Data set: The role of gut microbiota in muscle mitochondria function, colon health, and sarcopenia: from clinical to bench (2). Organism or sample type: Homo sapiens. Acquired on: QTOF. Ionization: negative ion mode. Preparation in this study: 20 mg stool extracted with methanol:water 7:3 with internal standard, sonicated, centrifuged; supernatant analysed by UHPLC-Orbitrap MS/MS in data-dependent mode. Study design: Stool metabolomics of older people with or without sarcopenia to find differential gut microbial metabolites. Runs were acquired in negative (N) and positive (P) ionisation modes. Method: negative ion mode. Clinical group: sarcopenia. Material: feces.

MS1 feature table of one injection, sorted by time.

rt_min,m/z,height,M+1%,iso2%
8.23,509.297,3.3e2,-,-
8.25,539.356,9.8e2,-,-
8.25,525.316,4.5e2,-,-
8.25,499.915,2.6e2,-,-
8.25,471.324,5.1e2,-,-
8.25,491.336,3.7e2,-,-
8.25,467.297,3.6e2,-,-
8.26,473.287,8.7e2,-,-
8.26,498.346,4.4e2,-,-
8.26,555.220,4.2e2,-,-
8.26,487.271,3.4e2,-,-
8.26,650.864,3.2e2,-,-
8.27,449.242,1.3e3,29,40
8.27,531.201,4.5e2,-,-
8.27,511.234,3.8e2,-,-
8.27,540.359,3.5e2,-,-
8.27,884.517,3.4e2,-,-
8.27,556.120,3.3e2,-,-
8.27,101.925,3.3e2,-,-
8.28,523.362,1.0e3,36,-
8.28,477.320,6.5e2,-,-
8.28,507.327,4.4e2,-,-
8.28,641.461,3.4e2,-,-
8.28,540.315,3.4e2,-,-
8.28,573.308,3.4e2,-,-
8.29,552.125,1.1e3,39,96
8.29,516.148,5.0e2,-,-
8.29,172.884,4.5e2,-,-
8.29,518.145,3.7e2,-,-
8.30,493.295,9.1e2,-,-
8.30,573.194,9.1e2,-,-
8.30,821.530,4.6e2,-,-
8.30,575.190,3.4e2,-,-
8.30,145.865,3.3e2,-,-
8.30,216.854,4.5e2,-,-
8.30,557.315,3.2e2,-,-
8.30,505.351,3.0e2,-,-
8.31,422.266,1.0e3,38,-
8.31,567.388,3.6e2,-,-
8.31,373.205,3.6e2,-,-
8.31,549.318,3.3e2,-,-
8.32,850.608,6.5e2,-,-
8.32,851.613,5.7e2,-,-
8.32,803.541,4.0e2,-,-
8.32,538.326,3.4e2,-,-
8.32,525.376,3.0e2,-,-
8.34,577.250,3.0e2,-,-
8.35,896.663,8.6e2,51,-
8.35,895.659,8.4e2,-,-
8.35,535.267,6.2e2,-,-
8.35,474.246,4.8e2,-,-
8.35,597.175,4.5e2,-,-
8.35,534.266,1.1e3,-,-
8.35,435.329,1.1e3,-,-
8.35,534.302,8.8e2,-,-
8.35,315.253,6.7e2,-,-
8.35,503.261,5.7e2,-,-
8.35,495.301,4.8e2,-,-
8.35,599.175,3.8e2,-,-
8.36,498.325,6.5e2,-,-
8.36,171.139,6.4e2,-,-
8.36,535.307,5.7e2,-,-
8.36,378.248,4.8e2,-,-
8.36,552.110,3.8e2,-,-
8.37,494.294,5.6e2,-,-
8.37,117.020,3.4e2,-,-
8.39,201.801,4.2e2,-,-
8.39,518.338,3.7e2,-,-
8.40,495.367,9.0e2,-,-
8.40,450.330,3.3e2,-,-
8.41,471.323,6.9e2,-,-
8.41,219.845,4.4e2,-,-
8.41,521.345,3.0e2,-,-
8.41,211.000,2.9e2,-,-
8.41,176.837,2.3e2,-,-
8.42,428.263,4.2e2,-,-
8.42,195.933,3.7e2,-,-
8.42,216.854,2.9e2,-,-
8.42,270.974,2.7e2,-,-
8.43,197.906,5.7e2,-,-
8.43,257.819,4.7e2,-,-
8.43,170.887,4.2e2,-,-
8.43,549.293,3.4e2,-,-
8.44,218.876,4.1e2,-,-
8.44,576.312,4.0e2,-,-
8.44,243.790,3.5e2,-,-
8.44,160.936,2.6e2,-,-
8.45,446.322,5.9e2,-,-
8.45,554.331,5.3e2,-,-
8.45,255.821,4.0e2,-,-
8.45,284.931,3.2e2,-,-
8.46,491.336,4.1e2,-,-
8.46,555.335,3.8e2,-,-
8.46,525.323,3.4e2,-,-
8.47,422.266,1.1e3,38,-
8.47,192.958,4.5e2,-,-
8.47,433.331,3.5e2,-,-
8.49,485.302,7.6e2,-,-
8.49,512.321,7.1e2,-,-
8.49,453.278,2.9e2,-,-
